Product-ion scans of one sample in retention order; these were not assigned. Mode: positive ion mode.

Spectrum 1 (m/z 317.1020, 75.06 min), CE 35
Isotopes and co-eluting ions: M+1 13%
strong (>30%): 233.0271
medium (5-30%): 231.0607 232.1924

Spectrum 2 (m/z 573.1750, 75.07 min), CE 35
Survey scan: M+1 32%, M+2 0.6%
strong (>30%): 287.1064
medium (5-30%): 202.9846 371.1572 489.0934 555.2255
weak (<5%): 269.1077 288.1323

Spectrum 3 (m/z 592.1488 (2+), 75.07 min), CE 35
strong (>30%): 449.3484
medium (5-30%): 457.7933 458.6728
weak (<5%): 459.8633

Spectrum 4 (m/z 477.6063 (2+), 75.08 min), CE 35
strong (>30%): 458.1161
medium (5-30%): 466.8216
weak (<5%): 335.5572 467.6339 468.3134

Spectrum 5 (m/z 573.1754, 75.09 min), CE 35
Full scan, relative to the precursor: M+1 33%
strong (>30%): 287.1199
medium (5-30%): 203.0597 371.1730 489.1681 555.2597
weak (<5%): 269.1131 288.2095

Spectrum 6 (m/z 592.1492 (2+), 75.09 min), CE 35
strong (>30%): 449.3745
medium (5-30%): 458.2668 459.4474
weak (<5%): 469.3677

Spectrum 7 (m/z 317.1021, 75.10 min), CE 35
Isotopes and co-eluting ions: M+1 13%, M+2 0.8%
strong (>30%): 233.0310
medium (5-30%): 231.0928 232.1980

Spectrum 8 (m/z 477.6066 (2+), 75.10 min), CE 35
strong (>30%): 458.1519
medium (5-30%): 335.4037 466.8240 467.6916

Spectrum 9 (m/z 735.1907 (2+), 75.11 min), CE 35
strong (>30%): 592.2674

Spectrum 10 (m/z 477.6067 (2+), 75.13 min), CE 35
strong (>30%): 458.1059
medium (5-30%): 335.2463 466.8380
weak (<5%): 336.0575 467.9329

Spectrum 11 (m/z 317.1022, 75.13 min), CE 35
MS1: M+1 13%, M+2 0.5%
strong (>30%): 233.0141
medium (5-30%): 231.0771 232.2339

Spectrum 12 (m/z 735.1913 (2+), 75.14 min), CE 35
strong (>30%): 592.2427

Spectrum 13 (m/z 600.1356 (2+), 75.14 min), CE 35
strong (>30%): 457.6188 458.2494
medium (5-30%): 286.1012 630.0372
weak (<5%): 287.0907 344.1182 429.1245 467.1030 478.1948

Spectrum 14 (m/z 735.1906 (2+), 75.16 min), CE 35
strong (>30%): 592.2215

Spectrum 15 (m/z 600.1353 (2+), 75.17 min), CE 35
strong (>30%): 458.0978
medium (5-30%): 286.1064 457.3400 630.0049
weak (<5%): 287.1622 344.0719 429.2086

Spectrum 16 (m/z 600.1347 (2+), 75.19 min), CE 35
strong (>30%): 457.9438
medium (5-30%): 286.1293 458.7166
weak (<5%): 630.0788

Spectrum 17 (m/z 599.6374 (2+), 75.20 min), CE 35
strong (>30%): 456.5580
medium (5-30%): 515.4005
weak (<5%): 465.3632 516.5612

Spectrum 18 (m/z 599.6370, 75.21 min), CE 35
strong (>30%): 456.5051
medium (5-30%): 457.2086 515.4344
weak (<5%): 287.0372 465.4827 466.4967 476.5615 516.4603

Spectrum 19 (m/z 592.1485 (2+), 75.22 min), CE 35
strong (>30%): 449.4803
medium (5-30%): 457.8744 458.6160 459.6302
weak (<5%): 460.9172

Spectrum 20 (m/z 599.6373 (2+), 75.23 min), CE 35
strong (>30%): 456.4791
medium (5-30%): 457.2142 515.3936
weak (<5%): 287.2131 465.4510 466.4651 516.5106

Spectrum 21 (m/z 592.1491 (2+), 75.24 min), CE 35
strong (>30%): 449.4845
medium (5-30%): 458.3007
weak (<5%): 459.3732 460.2205

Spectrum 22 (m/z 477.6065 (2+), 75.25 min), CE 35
strong (>30%): 458.3658
medium (5-30%): 467.2122
weak (<5%): 335.2950

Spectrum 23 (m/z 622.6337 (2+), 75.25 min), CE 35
strong (>30%): 495.3699 671.3505 672.3310 957.1696 958.0996
medium (5-30%): 285.9969 287.1627 478.7156 479.4283 496.2134 669.1964 670.1203 673.4370 956.4136

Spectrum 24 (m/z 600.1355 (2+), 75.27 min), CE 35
strong (>30%): 457.0858

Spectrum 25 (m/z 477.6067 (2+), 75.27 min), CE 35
strong (>30%): 335.1579 457.2704
medium (5-30%): 286.1682 287.0815 337.2369 343.9452 383.4995 426.3553 433.3700 459.2540 460.3409 463.0666 465.6494 669.2932

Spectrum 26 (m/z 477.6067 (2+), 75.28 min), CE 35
strong (>30%): 286.6396 326.5441 335.2166 336.0286 460.3448 469.4622 669.1896
medium (5-30%): 283.7617 382.8972 387.5931 436.6106 459.4134 463.2573 514.8324

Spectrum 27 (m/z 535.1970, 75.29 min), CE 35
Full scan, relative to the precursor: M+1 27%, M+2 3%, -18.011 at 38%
strong (>30%): 476.1647 489.1336 491.2481
medium (5-30%): 270.9129 341.1452 451.0272 474.0150 477.4759 490.5521 492.2914 502.1419 516.7684 517.4604 520.2310

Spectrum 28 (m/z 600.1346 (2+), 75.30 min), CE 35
strong (>30%): 457.1122

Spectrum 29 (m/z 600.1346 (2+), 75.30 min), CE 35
strong (>30%): 457.2396

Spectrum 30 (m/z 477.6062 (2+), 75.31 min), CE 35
strong (>30%): 335.1671
medium (5-30%): 271.1336 286.4016 287.2003 326.2660 383.4783 426.1605 457.2857 458.9866 460.6301 463.1851
weak (<5%): 275.0374 385.9170 448.8885

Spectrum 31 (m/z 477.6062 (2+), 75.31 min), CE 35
strong (>30%): 334.7914 335.4643 426.7265
medium (5-30%): 259.0340 287.2726 288.0884 326.3436 328.2195 337.2306 383.2735 457.2688 460.3883 469.4260 670.1362

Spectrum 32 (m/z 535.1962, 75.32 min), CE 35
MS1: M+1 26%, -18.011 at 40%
strong (>30%): 476.2589 489.0715 491.1815
medium (5-30%): 341.0923 473.9779 490.0241 492.4973 517.2747 520.2538
weak (<5%): 348.4072 392.7335 405.1063 502.1420 512.6072

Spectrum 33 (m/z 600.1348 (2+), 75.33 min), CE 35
strong (>30%): 457.0809

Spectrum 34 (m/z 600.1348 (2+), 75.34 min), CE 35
strong (>30%): 457.2715

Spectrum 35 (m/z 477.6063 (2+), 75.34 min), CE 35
strong (>30%): 273.0873 283.0308 326.2035 335.2829 459.4671 460.4220 462.8408 669.1671
medium (5-30%): 272.2029 286.0052 344.4733 417.1061 436.3738 457.3427

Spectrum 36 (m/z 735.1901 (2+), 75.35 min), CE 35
strong (>30%): 592.0782

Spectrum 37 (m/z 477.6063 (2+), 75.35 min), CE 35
strong (>30%): 335.1975 426.5784 460.3784
medium (5-30%): 210.4278 335.9071 347.9659 356.0586 383.5068 432.1591 458.2902 459.3105 463.2375 669.0337 669.7038

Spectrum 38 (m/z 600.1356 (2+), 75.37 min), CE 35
strong (>30%): 457.2285

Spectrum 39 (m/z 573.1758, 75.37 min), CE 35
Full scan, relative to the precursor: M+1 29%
strong (>30%): 287.1811
medium (5-30%): 203.0000 371.2610 429.4139 457.3883 489.2994 555.4103
weak (<5%): 269.1821 430.3757 554.7662

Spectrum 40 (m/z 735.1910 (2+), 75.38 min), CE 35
strong (>30%): 592.1036

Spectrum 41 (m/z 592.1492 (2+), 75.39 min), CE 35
strong (>30%): 449.2488
medium (5-30%): 457.7200 458.4320
weak (<5%): 459.3210 460.1793 469.2997

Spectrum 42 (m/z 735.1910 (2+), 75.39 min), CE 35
strong (>30%): 592.1149

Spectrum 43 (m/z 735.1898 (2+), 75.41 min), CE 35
strong (>30%): 592.0809

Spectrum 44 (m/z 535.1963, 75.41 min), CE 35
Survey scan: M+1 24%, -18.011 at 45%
strong (>30%): 476.2183 489.1574 491.2531 520.2126
medium (5-30%): 341.1273 343.1409 392.1738 450.1393 474.0656 477.3837 492.2099 502.2861 517.2070
weak (<5%): 490.2569

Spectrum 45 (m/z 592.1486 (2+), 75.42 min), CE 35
strong (>30%): 449.2634
medium (5-30%): 457.8020 458.4509 459.3478
weak (<5%): 287.1305 469.3627

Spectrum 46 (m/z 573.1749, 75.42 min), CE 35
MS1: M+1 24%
strong (>30%): 287.0853 429.1773 429.7976 457.3676
medium (5-30%): 203.0255 371.1520 489.2070 555.3093
weak (<5%): 458.2937 554.5604

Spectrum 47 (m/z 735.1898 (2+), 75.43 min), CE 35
strong (>30%): 592.1154

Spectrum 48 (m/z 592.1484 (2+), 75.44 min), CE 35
strong (>30%): 449.2571
medium (5-30%): 458.0788 459.1470
weak (<5%): 469.2957

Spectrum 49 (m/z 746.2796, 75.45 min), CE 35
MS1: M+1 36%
strong (>30%): 372.2747 533.5646 569.4562 601.9085 602.9522 727.2801
medium (5-30%): 339.2057 479.5185 557.3639 600.9310 611.7347 682.3314 686.2975 723.5693

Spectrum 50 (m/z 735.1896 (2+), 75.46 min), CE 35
strong (>30%): 592.0557

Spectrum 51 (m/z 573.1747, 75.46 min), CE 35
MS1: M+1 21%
strong (>30%): 429.3670
medium (5-30%): 203.0567 287.0995 430.3026 457.1611 457.8509 555.4903
weak (<5%): 458.8528 489.1691 554.1082

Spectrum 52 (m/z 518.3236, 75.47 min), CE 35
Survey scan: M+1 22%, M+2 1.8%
strong (>30%): 183.9867 500.3690

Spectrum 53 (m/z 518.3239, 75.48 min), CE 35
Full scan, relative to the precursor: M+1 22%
strong (>30%): 183.9971 500.4320

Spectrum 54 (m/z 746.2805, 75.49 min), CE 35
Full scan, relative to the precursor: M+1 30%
strong (>30%): 548.4689 569.3923 592.2361 617.8832 631.1675 671.5750 727.8908
medium (5-30%): 351.3015 580.7656 587.4753 599.3585 607.4088 719.4376 728.5778

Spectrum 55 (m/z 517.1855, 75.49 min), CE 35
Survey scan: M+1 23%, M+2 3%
strong (>30%): 177.0234 323.2202 485.2706
medium (5-30%): 230.9286 263.2545 291.2574 350.3193 354.6906 373.3650 457.4330 461.3508 471.4551 498.4265 499.2806

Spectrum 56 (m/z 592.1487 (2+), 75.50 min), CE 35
strong (>30%): 449.3739
medium (5-30%): 458.0239 458.8355 459.7189
weak (<5%): 450.2829

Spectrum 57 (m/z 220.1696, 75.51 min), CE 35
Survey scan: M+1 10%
strong (>30%): 121.9554
medium (5-30%): 104.9245

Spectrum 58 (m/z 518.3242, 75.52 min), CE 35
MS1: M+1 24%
strong (>30%): 183.9993 500.3888

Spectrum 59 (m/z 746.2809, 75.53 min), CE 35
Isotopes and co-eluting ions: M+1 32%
strong (>30%): 273.2628 602.8770 669.5566 685.3159 727.4650 728.5718
medium (5-30%): 459.1255 473.4521 498.2572 555.9883 671.3676 716.8734 724.6221 743.2700

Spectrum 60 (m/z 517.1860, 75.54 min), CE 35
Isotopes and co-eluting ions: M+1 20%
strong (>30%): 177.0773 291.3024 323.1862 485.3028
medium (5-30%): 195.1797 199.0110 270.9907 289.9902 355.3608 359.9625 373.3846 453.3162 467.3293 499.2230

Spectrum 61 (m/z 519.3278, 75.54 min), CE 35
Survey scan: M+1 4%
strong (>30%): 183.9820 271.0651 501.4918
medium (5-30%): 185.0246 433.2156 500.3904
weak (<5%): 475.1235

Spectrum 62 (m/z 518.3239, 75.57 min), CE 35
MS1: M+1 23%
strong (>30%): 183.9923 500.4182 501.4896
medium (5-30%): 185.0770 271.0626 433.0947

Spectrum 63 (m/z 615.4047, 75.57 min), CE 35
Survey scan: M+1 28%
strong (>30%): 523.4025 597.5667
medium (5-30%): 221.0855 287.2647 389.4081 411.4716 505.4136 509.3305 557.3917 579.4553 596.9086
weak (<5%): 203.2136 427.3950 429.3770

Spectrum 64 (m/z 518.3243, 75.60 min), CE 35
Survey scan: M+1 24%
strong (>30%): 183.9977 500.4202 501.4539
medium (5-30%): 184.9952 271.1190
weak (<5%): 433.1680

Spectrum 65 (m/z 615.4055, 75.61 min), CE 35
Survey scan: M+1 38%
strong (>30%): 523.4995 597.5532
medium (5-30%): 221.2158 287.2188 389.3163 505.5056 509.4630 557.4641 579.5732 596.9241
weak (<5%): 377.3451 387.3970 417.4704 429.4517

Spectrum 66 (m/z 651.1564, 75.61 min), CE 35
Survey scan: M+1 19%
strong (>30%): 271.1532 519.2281
medium (5-30%): 433.2465 565.1550
weak (<5%): 403.2063 475.1496 633.1545

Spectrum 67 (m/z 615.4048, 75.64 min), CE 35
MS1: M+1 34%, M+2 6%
strong (>30%): 523.4085 597.5757
medium (5-30%): 221.1059 287.1999 389.3252 505.3867 557.4434 579.4158
weak (<5%): 377.3452 387.2123 411.3875 429.3878 509.4795 596.9387

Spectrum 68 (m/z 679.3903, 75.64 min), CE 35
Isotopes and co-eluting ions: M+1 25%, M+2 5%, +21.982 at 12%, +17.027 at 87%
strong (>30%): 271.2323 287.0817 301.1690 505.4056 506.3304 513.5360 535.1320 553.3857 593.2265 607.3762 661.3419 669.8439
medium (5-30%): 499.7795 536.0931

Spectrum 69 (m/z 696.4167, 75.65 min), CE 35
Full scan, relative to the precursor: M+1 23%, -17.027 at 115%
strong (>30%): 349.1519 678.4459
medium (5-30%): 208.8944 266.1771 497.7236 499.1208 516.3279 517.1644 551.6699 588.1332 597.6549 615.9526 677.6389 684.1262

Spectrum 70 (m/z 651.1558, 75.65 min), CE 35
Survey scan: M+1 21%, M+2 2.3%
strong (>30%): 271.0569 519.1382
medium (5-30%): 565.1818
weak (<5%): 403.2870 433.1837 475.2562 632.6684

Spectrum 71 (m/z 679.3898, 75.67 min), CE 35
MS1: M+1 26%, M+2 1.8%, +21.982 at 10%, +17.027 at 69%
strong (>30%): 271.2319 385.0746 505.1564 633.7260 661.3860 670.0317
medium (5-30%): 453.4559 497.0589 499.5675 506.2164 517.2396 591.4251 635.5204 643.6606

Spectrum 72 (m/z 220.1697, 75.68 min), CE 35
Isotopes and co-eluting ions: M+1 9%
strong (>30%): 121.9680
medium (5-30%): 104.9324

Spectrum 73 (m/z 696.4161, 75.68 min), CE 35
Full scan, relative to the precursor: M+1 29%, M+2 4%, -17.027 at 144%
strong (>30%): 337.4006 385.2587 399.3102 499.3062 500.4344 540.6113 541.2218 635.9192 664.4183 677.5939 678.2964 679.1142
medium (5-30%): 340.2857 663.5111

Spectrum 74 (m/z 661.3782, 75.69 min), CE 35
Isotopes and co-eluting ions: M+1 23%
strong (>30%): 337.3754 445.4046 463.3423 481.4045
medium (5-30%): 335.2587 353.2983 371.4383 389.3220 407.2238 421.1358 427.3544 499.2615 607.4617 643.6230

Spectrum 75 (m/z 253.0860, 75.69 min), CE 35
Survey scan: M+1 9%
strong (>30%): 150.9413
medium (5-30%): 128.9063 197.1236 225.1677 235.1601 238.0708
weak (<5%): 167.0814 179.1184 185.0771 207.1043

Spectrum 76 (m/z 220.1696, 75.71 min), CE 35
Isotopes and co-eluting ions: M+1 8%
strong (>30%): 121.9755
medium (5-30%): 104.9342

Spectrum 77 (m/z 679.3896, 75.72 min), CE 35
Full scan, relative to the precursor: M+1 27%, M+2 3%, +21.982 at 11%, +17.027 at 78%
strong (>30%): 271.1124 661.2582
medium (5-30%): 413.2557 473.1664 486.7740 529.4736 535.7272 536.5364 539.8708 540.9969 577.5296 580.4056 593.3024 670.0354

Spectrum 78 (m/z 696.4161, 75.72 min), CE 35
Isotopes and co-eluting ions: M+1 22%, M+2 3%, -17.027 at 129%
strong (>30%): 597.4526 664.4672 677.6753 678.5844
medium (5-30%): 317.3948 341.1174 534.5193 536.4221 552.8204 567.2162 649.5621 650.2247 661.1100 662.5992

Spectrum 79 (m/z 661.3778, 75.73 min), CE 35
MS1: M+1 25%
strong (>30%): 337.3878 445.4623 463.4052 481.3878
medium (5-30%): 299.2509 335.2102 353.3306 371.2074 379.2506 389.0901 427.4088 499.3745 607.4832 643.4143

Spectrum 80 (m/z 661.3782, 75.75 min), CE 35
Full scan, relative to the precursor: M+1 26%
strong (>30%): 337.2949 371.3740 445.3603 463.3571 481.3400 643.4218
medium (5-30%): 353.3260 367.3781 379.2587 389.3691 427.4597 499.2012 607.3343 608.4825

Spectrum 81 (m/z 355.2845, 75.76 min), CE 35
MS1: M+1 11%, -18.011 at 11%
strong (>30%): 263.2914 314.0747 337.2603
medium (5-30%): 245.2423 281.1597 313.2179 326.3742 332.0582 334.0219
weak (<5%): 175.1846 247.2107 297.2756 319.3137 331.2318

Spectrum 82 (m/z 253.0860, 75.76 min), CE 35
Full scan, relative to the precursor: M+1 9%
strong (>30%): 151.0299
medium (5-30%): 128.9318 185.0540 197.0328 225.2565 235.2305 238.1256
weak (<5%): 123.0053 151.9489 165.1254 167.1712 179.0744 211.1175 217.0549

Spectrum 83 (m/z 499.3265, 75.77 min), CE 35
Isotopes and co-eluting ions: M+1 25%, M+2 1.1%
strong (>30%): 337.3478 445.4446 463.4520 481.3421
medium (5-30%): 245.2997 263.3102 305.3259 335.1849 353.3670 371.4272 379.4490 389.3291 391.4390 427.4306

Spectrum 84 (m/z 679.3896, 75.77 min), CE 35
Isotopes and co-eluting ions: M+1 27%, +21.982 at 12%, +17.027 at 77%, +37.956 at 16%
strong (>30%): 301.2235 385.2405 650.5780 660.7396 661.3673 662.4145 664.9432
medium (5-30%): 426.2510 455.5029 528.2265 536.8646 568.8790 570.2423 633.6450

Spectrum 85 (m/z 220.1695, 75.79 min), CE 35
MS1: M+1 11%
strong (>30%): 121.9553 122.9442
medium (5-30%): 104.9271 105.9421

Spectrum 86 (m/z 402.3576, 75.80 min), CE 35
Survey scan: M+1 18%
strong (>30%): 283.2855

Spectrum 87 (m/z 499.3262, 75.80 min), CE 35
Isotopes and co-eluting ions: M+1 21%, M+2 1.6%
strong (>30%): 337.3373 371.3502 445.4089 481.3484
medium (5-30%): 263.2102 317.3386 347.2031 353.3116 363.3675 379.4465 391.4402 407.3062 427.3293 463.4607

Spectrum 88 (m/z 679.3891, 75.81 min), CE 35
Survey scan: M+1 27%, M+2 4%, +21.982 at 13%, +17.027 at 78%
strong (>30%): 272.0912 648.3195 662.6244
medium (5-30%): 287.2109 301.3020 350.1069 366.9734 423.2792 461.4316 545.6749 599.9775 634.3875 661.6995 664.0960

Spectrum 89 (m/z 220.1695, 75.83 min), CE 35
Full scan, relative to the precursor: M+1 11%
strong (>30%): 121.9529 122.9846
medium (5-30%): 104.9093 105.9480

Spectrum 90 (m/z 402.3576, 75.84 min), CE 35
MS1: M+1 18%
strong (>30%): 283.3020

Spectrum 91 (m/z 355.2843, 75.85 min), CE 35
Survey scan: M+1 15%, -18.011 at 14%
strong (>30%): 263.2979 314.0210 337.3297
medium (5-30%): 245.2888 309.1803 313.2428 326.3684
weak (<5%): 175.0508 207.0643 251.2599 265.2191 281.1084 332.2695 345.9135

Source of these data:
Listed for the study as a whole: Petroselinum crispum, blank sample
MS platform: LTQ-FT (Thermo Fisher Scientific)
This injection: cultivar: Paramount; tissue: shoot; organism: Petroselinum crispum; treatment: cultivation shelf grown, 34S labeled
Study: LC-MS analysis of parsley
Repository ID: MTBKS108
